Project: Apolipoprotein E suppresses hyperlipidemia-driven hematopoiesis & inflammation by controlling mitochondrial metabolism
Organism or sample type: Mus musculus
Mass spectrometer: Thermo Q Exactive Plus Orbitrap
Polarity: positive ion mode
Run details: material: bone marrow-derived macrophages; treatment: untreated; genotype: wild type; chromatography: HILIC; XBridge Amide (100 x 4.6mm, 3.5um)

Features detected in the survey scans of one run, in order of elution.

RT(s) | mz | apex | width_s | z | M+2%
477 | 237.0867 | 2.2e5 | 8 | - | -
477 | 114.0913 | 2.1e5 | 20 | - | -
477 | 200.0915 | 2.1e5 | 8 | - | -
477 | 126.0549 | 2.0e5 | 48 | - | -
477 | 132.1099 | 2.0e5 | 13 | - | -
477 | 334.1854 | 2.0e5 | 10 | - | -
477 | 155.0700 | 2.0e5 | 12 | - | -
477 | 232.1176 | 1.9e5 | 12 | - | -
477 | 195.1222 | 1.8e5 | 38 | - | -
477 | 276.1802 | 1.8e5 | 22 | - | -
477 | 198.0525 | 1.7e5 | 11 | - | -
477 | 174.0759 | 1.7e5 | 32 | - | -
477 | 159.0915 | 1.7e5 | 22 | - | -
477 | 129.0657 | 1.7e5 | 59 | - | -
477 | 278.1592 | 1.7e5 | 5 | - | -
477 | 132.1115 | 1.5e5 | 8 | - | -
477 | 297.1304 | 1.4e5 | 8 | - | -
477 | 176.0915 | 1.4e5 | 20 | - | -
477 | 169.0606 | 1.4e5 | 20 | - | -
477 | 226.1070 | 1.4e5 | 8 | - | -
477 | 188.1279 | 1.4e5 | 32 | - | -
477 | 241.1179 | 1.2e5 | 13 | - | -
477 | 320.1697 | 1.2e5 | 13 | - | -
477 | 228.1954 | 1.1e5 | 10 | - | -
477 | 156.1017 | 1.1e5 | 12 | - | -
477 | 171.1013 | 1.0e5 | 8 | - | -
477 | 214.1072 | 8.9e4 | 8 | - | -
477 | 256.1752 | 8.6e4 | 10 | - | -
477 | 196.0967 | 8.0e4 | 12 | - | -
477 | 246.1332 | 7.8e4 | 7 | - | -
479 | 122.0809 | 1.8e6 | 30 | - | -
479 | 186.0871 | 1.6e6 | 7 | - | -
479 | 131.1178 | 9.1e5 | 8 | 1 | -
479 | 104.0527 | 6.7e5 | 20 | - | -
479 | 175.1075 | 6.6e5 | 13 | - | -
479 | 104.0705 | 5.6e5 | 35 | - | -
479 | 198.0103 | 5.3e5 | 13 | - | -
479 | 159.0762 | 5.2e5 | 17 | - | -
479 | 201.0731 | 5.1e5 | 7 | - | -
479 | 375.0978 | 4.4e5 | 15 | - | -
479 | 102.0549 | 4.2e5 | 35 | - | -
479 | 151.0577 | 3.5e5 | 18 | - | -
479 | 243.1336 | 3.4e5 | 10 | - | -
479 | 138.0548 | 3.2e5 | 10 | - | -
479 | 117.1022 | 2.8e5 | 8 | - | -
479 | 337.1418 | 2.7e5 | 31 | - | -
479 | 209.9870 | 2.6e5 | 15 | - | -
479 | 150.0632 | 2.6e5 | 18 | - | -
479 | 410.1369 | 2.2e5 | 15 | - | -
479 | 146.1174 | 2.2e5 | 13 | - | -
479 | 156.9838 | 2.1e5 | 13 | - | -
479 | 236.1639 | 2.0e5 | 8 | - | -
479 | 199.1075 | 2.0e5 | 56 | - | -
479 | 211.9841 | 1.9e5 | 13 | - | -
479 | 147.1126 | 1.8e5 | 8 | - | -
479 | 158.1537 | 1.7e5 | 31 | - | -
479 | 180.1016 | 1.7e5 | 12 | - | -
479 | 297.1094 | 1.6e5 | 7 | - | -
479 | 260.0529 | 1.6e5 | 7 | - | -
479 | 151.0963 | 1.6e5 | 40 | - | -
479 | 189.1231 | 1.5e5 | 18 | - | -
479 | 100.0756 | 1.5e5 | 33 | - | -
479 | 312.1547 | 1.5e5 | 18 | - | -
479 | 295.1510 | 1.5e5 | 12 | - | -
479 | 279.0929 | 1.5e5 | 12 | - | -
479 | 318.1902 | 1.4e5 | 8 | - | -
479 | 229.1544 | 1.4e5 | 7 | - | -
479 | 200.0075 | 1.4e5 | 12 | - | -
479 | 268.1037 | 1.3e5 | 36 | - | -
479 | 347.0818 | 1.3e5 | 7 | - | -
479 | 124.0392 | 1.2e5 | 60 | - | -
479 | 260.1602 | 1.1e5 | 7 | - | -
479 | 244.1904 | 1.0e5 | 28 | - | -
479 | 96.0443 | 8.5e4 | 10 | - | -
479 | 169.0970 | 8.1e4 | 18 | - | -
479 | 216.9808 | 7.4e4 | 10 | - | -
481 | 258.1697 | 9.6e5 | 10 | 1 | -
481 | 123.0551 | 7.5e5 | 58 | - | -
481 | 128.0705 | 4.5e5 | 69 | - | -
481 | 114.0661 | 4.0e5 | 13 | - | -
481 | 70.0651 | 2.7e5 | 63 | - | -
481 | 221.0916 | 2.7e5 | 13 | - | -
481 | 200.1755 | 2.0e5 | 7 | - | -
481 | 113.1072 | 2.0e5 | 18 | - | -
481 | 202.0708 | 1.9e5 | 10 | - | -
481 | 132.0887 | 1.6e5 | 13 | - | -
481 | 156.0653 | 1.5e5 | 12 | - | -
481 | 135.0026 | 1.5e5 | 25 | - | -
481 | 196.0068 | 1.5e5 | 15 | - | -
481 | 134.0810 | 1.4e5 | 33 | - | -
481 | 84.0807 | 1.4e5 | 38 | - | -
481 | 272.1853 | 1.4e5 | 30 | - | -
481 | 129.1020 | 1.3e5 | 31 | - | -
481 | 150.1122 | 1.3e5 | 18 | - | -
481 | 290.1592 | 1.3e5 | 11 | - | -
481 | 274.1644 | 1.2e5 | 12 | - | -
481 | 203.1388 | 1.1e5 | 10 | - | -
481 | 226.0474 | 1.0e5 | 7 | - | -
481 | 281.1353 | 1.0e5 | 7 | - | -
481 | 132.0768 | 9.7e4 | 10 | - | -
481 | 217.1180 | 8.1e4 | 12 | - | -
482 | 118.0804 | 1.0e6 | 12 | - | -
482 | 139.0977 | 8.2e5 | 10 | - | -
482 | 150.0517 | 3.8e5 | 11 | - | -
482 | 140.0817 | 3.2e5 | 10 | - | -
482 | 118.0698 | 2.2e5 | 21 | - | -
482 | 86.0599 | 1.7e5 | 16 | - | -
482 | 413.0536 | 1.7e5 | 8 | - | -
482 | 141.0656 | 1.6e5 | 35 | - | -
482 | 194.0094 | 1.5e5 | 20 | - | -
482 | 230.9164 | 1.2e5 | 12 | - | -
482 | 278.1050 | 1.2e5 | 16 | - | -
482 | 308.1697 | 1.0e5 | 7 | - | -
484 | 60.0446 | 8.2e5 | 56 | - | -
484 | 146.0810 | 8.0e5 | 13 | - | -
484 | 155.1176 | 7.9e5 | 10 | - | -
484 | 130.0862 | 6.8e5 | 23 | - | -
484 | 267.1269 | 5.6e5 | 8 | - | -
484 | 168.0626 | 4.4e5 | 10 | - | -
484 | 283.1219 | 3.6e5 | 10 | - | -
484 | 163.0972 | 2.7e5 | 11 | - | -
484 | 125.0708 | 1.5e5 | 35 | - | -
484 | 88.0756 | 1.5e5 | 36 | - | -
484 | 138.0660 | 1.3e5 | 8 | - | -
484 | 184.0369 | 1.3e5 | 8 | - | -
484 | 100.1119 | 1.1e5 | 33 | - | -
484 | 208.0748 | 9.1e4 | 8 | - | -
486 | 222.0547 | 1.6e6 | 31 | 1 | -
486 | 187.0575 | 1.3e6 | 8 | - | -
486 | 200.0227 | 1.0e6 | 28 | - | -
486 | 186.0578 | 8.7e5 | 16 | - | -
486 | 118.0788 | 6.5e5 | 8 | - | -
486 | 206.0772 | 6.2e5 | 18 | - | -
486 | 152.0703 | 6.2e5 | 22 | - | -
486 | 203.0312 | 6.0e5 | 7 | - | -
486 | 118.0718 | 5.8e5 | 7 | - | -
486 | 207.1588 | 5.2e5 | 53 | - | -
486 | 162.1122 | 5.1e5 | 17 | - | -
486 | 183.0613 | 5.1e5 | 28 | - | -
486 | 225.0718 | 4.4e5 | 15 | - | -
486 | 182.1021 | 3.7e5 | 10 | - | -
486 | 166.0512 | 3.0e5 | 17 | - | -
486 | 170.1286 | 2.9e5 | 20 | - | -
486 | 66.2767 | 2.4e5 | 10 | - | -
486 | 239.0693 | 2.2e5 | 7 | - | -
486 | 118.0974 | 2.0e5 | 15 | - | -
486 | 346.3309 | 1.7e5 | 10 | - | -
486 | 262.2009 | 1.7e5 | 13 | - | -
486 | 197.9603 | 1.5e5 | 18 | - | -
486 | 119.0929 | 1.5e5 | 20 | - | -
486 | 185.0210 | 1.4e5 | 25 | - | -
486 | 331.0602 | 1.3e5 | 15 | - | -
486 | 148.0425 | 1.2e5 | 10 | - | -
486 | 150.0492 | 1.2e5 | 18 | - | -
486 | 180.0766 | 1.2e5 | 10 | - | -
486 | 214.9424 | 1.2e5 | 12 | - | -
486 | 108.0681 | 1.2e5 | 52 | - | -
486 | 175.0010 | 1.1e5 | 20 | - | -
486 | 124.0239 | 1.1e5 | 26 | - | -
486 | 155.0812 | 7.8e4 | 42 | - | -
487 | 118.0818 | 1.8e6 | 23 | - | -
487 | 241.0492 | 1.3e6 | 30 | 1 | -
487 | 194.1173 | 1.1e6 | 30 | - | -
487 | 158.1650 | 9.6e5 | 12 | - | -
487 | 247.1663 | 8.0e5 | 28 | - | -
487 | 118.0917 | 7.6e5 | 18 | - | -
487 | 140.0016 | 6.2e5 | 30 | - | -
487 | 224.1854 | 5.8e5 | 67 | - | -
487 | 74.0964 | 5.3e5 | 33 | - | -
487 | 222.0047 | 5.2e5 | 23 | - | -
487 | 202.1800 | 4.8e5 | 33 | - | -
487 | 118.1010 | 3.9e5 | 21 | - | -
487 | 199.0387 | 3.9e5 | 30 | - | -
487 | 118.0748 | 3.8e5 | 7 | - | -
487 | 118.0942 | 3.5e5 | 18 | - | -
487 | 118.0955 | 3.2e5 | 13 | - | -
487 | 184.0452 | 2.5e5 | 20 | - | -
487 | 162.0758 | 2.4e5 | 26 | - | -
487 | 67.0417 | 2.3e5 | 53 | - | -
487 | 246.2062 | 2.2e5 | 18 | - | -
487 | 118.6859 | 2.2e5 | 10 | - | -
487 | 117.4904 | 2.2e5 | 15 | - | -
487 | 213.9341 | 2.0e5 | 17 | - | -
487 | 144.1382 | 1.9e5 | 10 | - | -
487 | 61.0286 | 1.7e5 | 40 | - | -
487 | 238.9868 | 1.7e5 | 18 | - | -
487 | 251.1850 | 1.6e5 | 35 | - | -
487 | 151.0551 | 1.6e5 | 20 | - | -
487 | 224.0877 | 1.5e5 | 26 | - | -
487 | 118.3524 | 1.5e5 | 13 | - | -
487 | 240.0651 | 1.4e5 | 26 | - | -
487 | 232.0486 | 1.4e5 | 10 | - | -
487 | 364.1414 | 1.3e5 | 23 | - | -
487 | 120.0654 | 1.2e5 | 35 | - | -
487 | 131.0814 | 1.2e5 | 54 | - | -
487 | 393.2852 | 1.1e5 | 23 | - | -
487 | 190.1435 | 1.1e5 | 23 | - | -
487 | 209.9958 | 1.0e5 | 7 | - | -
487 | 77.0709 | 9.6e4 | 26 | - | -
487 | 168.1228 | 8.6e4 | 33 | - | -
